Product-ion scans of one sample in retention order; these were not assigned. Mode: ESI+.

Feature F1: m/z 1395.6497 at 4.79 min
m/z        intensité
=====================
109.028    30
139.039    9
141.020    10
145.049    8
163.060    26
169.050    100
170.055    12
229.071    50
289.093    45
290.096    11
321.078    7
331.104    8
421.129    13
421.346    30
439.357    40
440.364    20
457.372    43
458.377    9

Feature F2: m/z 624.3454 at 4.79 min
m/z        intensité
=====================
393.971    2
455.988    2
475.993    3
477.991    4
540.005    12
558.017    4
622.029    100

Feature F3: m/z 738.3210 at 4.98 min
m/z        intensité
=====================
523.136    3
560.304    10
576.268    19
577.264    5
618.280    4
736.303    3
738.320    100

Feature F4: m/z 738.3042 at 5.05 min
m/z        intensité
=====================
109.029    66
127.037    38
169.050    85
423.080    65
441.086    26
461.130    21
479.230    45
479.731    18
488.236    48
488.733    19
497.082    40
523.126    31
542.286    46
557.098    22
558.259    27
560.303    70
576.268    100
577.281    25

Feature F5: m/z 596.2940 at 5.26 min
m/z        intensité
=====================
431.315    4
516.212    13
517.213    5
534.223    29
535.221    9
578.283    9
579.284    5
594.278    100
596.290    42

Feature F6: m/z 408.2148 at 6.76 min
m/z        intensité
=====================
408.161    3
408.215    100

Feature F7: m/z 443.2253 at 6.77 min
m/z        intensité
=====================
148.008    4
401.174    4
402.197    52
403.200    9
404.200    9
420.210    100
421.212    16
422.209    14
438.219    16

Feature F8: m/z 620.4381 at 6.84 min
m/z        intensité
=====================
277.215    5
289.943    5
290.928    6
311.948    5
329.955    6
331.954    7
351.960    9
373.965    5
393.971    24
413.975    9
415.974    13
455.989    18
457.983    6
475.994    26
477.990    27
540.005    100
541.011    10
558.018    29

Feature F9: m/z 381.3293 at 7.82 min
m/z        intensité
=====================
111.035    9
127.032    8
129.049    18
131.026    4
145.043    13
146.043    3
147.038    4
347.291    5
363.312    7
364.324    5
365.301    5
381.330    100

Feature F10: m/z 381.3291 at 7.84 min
m/z        intensité
=====================
111.036    15
113.015    11
127.031    6
129.048    33
145.043    20
347.293    8
363.320    21
365.290    5
381.328    100

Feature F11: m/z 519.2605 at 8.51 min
m/z        intensité
=====================
149.043    11
251.049    5
281.054    8
299.061    17
300.065    7
307.108    9
363.169    8
516.403    8
517.384    5
519.260    100

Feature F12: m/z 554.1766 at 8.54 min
m/z        intensité
=====================
199.131    13
223.064    61
225.042    47
267.003    23
281.052    16
285.011    29
286.009    12
299.060    25
300.066    12
301.053    12
311.298    11
355.069    78
356.074    14
357.067    10
371.099    12
550.634    32
551.633    100
552.638    26

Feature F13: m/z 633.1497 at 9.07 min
m/z        intensité
=====================
223.063    5
225.057    4
227.043    1
267.002    2
281.054    2
282.056    1
285.008    3
286.007    2
287.005    1
299.063    2
301.061    2
311.299    2
355.070    3
356.070    4
357.068    8
358.069    3
373.096    2
633.150    100

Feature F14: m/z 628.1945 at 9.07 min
m/z        intensité
=====================
207.032    10
223.063    51
224.063    9
225.042    25
267.000    18
281.051    22
285.009    37
286.012    11
297.083    9
299.061    36
300.063    11
341.018    10
355.070    100
356.071    44
357.068    20
359.031    24
371.100    19
429.087    9

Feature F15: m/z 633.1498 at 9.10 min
m/z        intensité
=====================
223.063    5
225.060    6
283.261    6
285.009    4
286.012    3
287.012    3
301.055    4
311.294    6
355.068    8
356.072    5
357.068    10
373.102    2
633.148    100

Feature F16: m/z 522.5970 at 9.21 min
m/z        intensité
=====================
522.504    5
522.596    100

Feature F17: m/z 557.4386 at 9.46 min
m/z        intensité
=====================
80.948     5
149.060    5
184.891    5
199.128    4
280.259    7
283.278    7
311.297    4
557.437    100

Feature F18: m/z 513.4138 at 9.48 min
m/z        intensité
=====================
137.013    4
513.415    100

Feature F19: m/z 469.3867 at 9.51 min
m/z        intensité
=====================
138.127    10
184.132    6
184.888    5
469.387    100

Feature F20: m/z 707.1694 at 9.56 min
m/z        intensité
=====================
223.064    4
224.062    2
225.057    2
281.052    2
283.048    2
287.004    3
299.059    3
300.062    2
301.058    2
343.016    3
355.070    6
356.071    5
357.068    7
358.067    2
359.027    2
361.025    3
431.087    3
707.169    100

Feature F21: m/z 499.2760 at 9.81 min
m/z        intensité
=====================
162.907    5
497.382    6
499.274    100

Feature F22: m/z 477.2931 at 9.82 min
m/z        intensité
=====================
133.103    4
184.890    7
251.043    5
253.043    100
254.045    9
271.054    14
307.111    7
309.105    53
310.107    9
327.117    9
365.166    33
366.172    10
383.174    4
461.257    8

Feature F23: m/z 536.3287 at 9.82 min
m/z        intensité
=====================
147.116    7
184.888    11
253.042    48
271.051    9
281.294    20
282.280    100
283.282    16
299.304    28
309.106    67
310.113    16
363.798    8
365.167    89
381.797    8
383.183    13
421.235    18
453.783    11
499.277    18
500.274    7

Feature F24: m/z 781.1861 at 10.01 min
m/z        intensité
=====================
149.043    4
223.064    8
224.065    4
281.052    3
285.011    3
299.063    5
341.015    4
355.069    14
356.072    10
357.069    13
358.064    4
359.027    5
361.025    5
371.101    3
372.100    4
373.094    4
431.085    4
781.188    100

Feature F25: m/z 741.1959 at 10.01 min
m/z        intensité
=====================
147.067    23
149.045    34
167.056    21
221.085    14
239.094    25
281.051    44
282.051    22
299.063    100
300.063    18
301.060    14
341.018    20
344.976    15
355.070    23
359.027    49
360.028    13
361.028    13
415.037    25
416.040    11

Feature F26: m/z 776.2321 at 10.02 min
m/z        intensité
=====================
223.063    27
225.043    10
267.000    11
281.051    21
285.011    20
297.082    12
299.061    34
300.063    15
341.018    17
355.070    100
356.072    30
357.070    22
359.029    33
360.031    9
371.102    34
372.102    14
429.087    18
430.087    9

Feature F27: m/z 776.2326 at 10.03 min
m/z        intensité
=====================
149.045    16
223.064    33
224.064    11
225.042    12
281.050    17
285.009    19
299.063    33
341.018    20
355.069    100
356.070    49
357.069    31
359.027    38
371.098    36
372.100    27
415.039    12
429.089    34
430.088    11
445.119    14

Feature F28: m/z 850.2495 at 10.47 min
m/z        intensité
=====================
223.063    17
225.045    7
267.000    6
281.050    14
285.009    12
299.061    30
341.019    11
355.070    100
356.071    31
357.068    16
359.028    20
360.027    9
371.100    33
372.102    17
373.094    7
429.087    27
430.087    9
445.121    9

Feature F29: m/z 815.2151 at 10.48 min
m/z        intensité
=====================
149.045    18
167.055    11
221.084    23
225.043    30
239.095    36
266.996    13
281.047    25
282.052    11
285.009    26
299.061    52
300.064    12
301.059    14
341.021    18
355.069    100
356.071    29
357.069    23
359.028    25
415.036    13

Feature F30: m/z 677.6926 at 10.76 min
m/z        intensité
=====================
138.129    17
139.131    7
166.124    53
184.132    45
185.137    8
242.284    47
243.288    9
270.318    42
271.320    7
407.401    11
408.384    20
409.400    5
435.435    12
436.419    15
677.693    100

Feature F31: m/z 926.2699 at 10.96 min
m/z        intensité
=====================
223.065    15
281.050    15
285.012    12
297.083    10
299.061    30
300.063    11
341.016    14
355.070    100
356.072    40
357.068    29
359.028    34
360.027    13
371.102    46
372.101    17
373.094    10
429.088    48
430.090    13
431.090    13

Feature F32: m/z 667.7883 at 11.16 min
m/z        intensité
=====================
64.978     6
80.948     6
226.953    6
311.298    8
312.305    9
665.471    11
665.580    6
667.787    100

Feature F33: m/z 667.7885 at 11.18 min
m/z        intensité
=====================
107.970    5
311.292    26
312.289    5
664.466    8
667.787    100

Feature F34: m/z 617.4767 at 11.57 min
m/z        intensité
=====================
393.973    3
475.992    2
477.996    4
540.008    12
558.005    2
559.518    100
560.521    37
561.525    6
615.578    8

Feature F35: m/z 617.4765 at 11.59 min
m/z        intensité
=====================
415.976    3
477.993    3
540.007    9
558.015    2
559.518    100
560.522    37
561.524    6
615.578    7

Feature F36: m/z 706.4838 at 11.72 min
m/z        intensité
=====================
270.316    5
706.481    100

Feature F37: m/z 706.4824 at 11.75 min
m/z        intensité
=====================
184.136    4
216.918    3
270.311    4
703.540    6
706.484    100

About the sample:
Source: Acinonyx jubatus
Mass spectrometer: maXis
Preparation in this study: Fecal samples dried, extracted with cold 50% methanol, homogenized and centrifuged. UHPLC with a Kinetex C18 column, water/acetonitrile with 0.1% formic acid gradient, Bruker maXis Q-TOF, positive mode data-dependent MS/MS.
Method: C18 UHPLC, maXis Q-TOF, positive mode
Material: feces
Extract: 50% methanol
Treatment: beef-only diet
Dataset: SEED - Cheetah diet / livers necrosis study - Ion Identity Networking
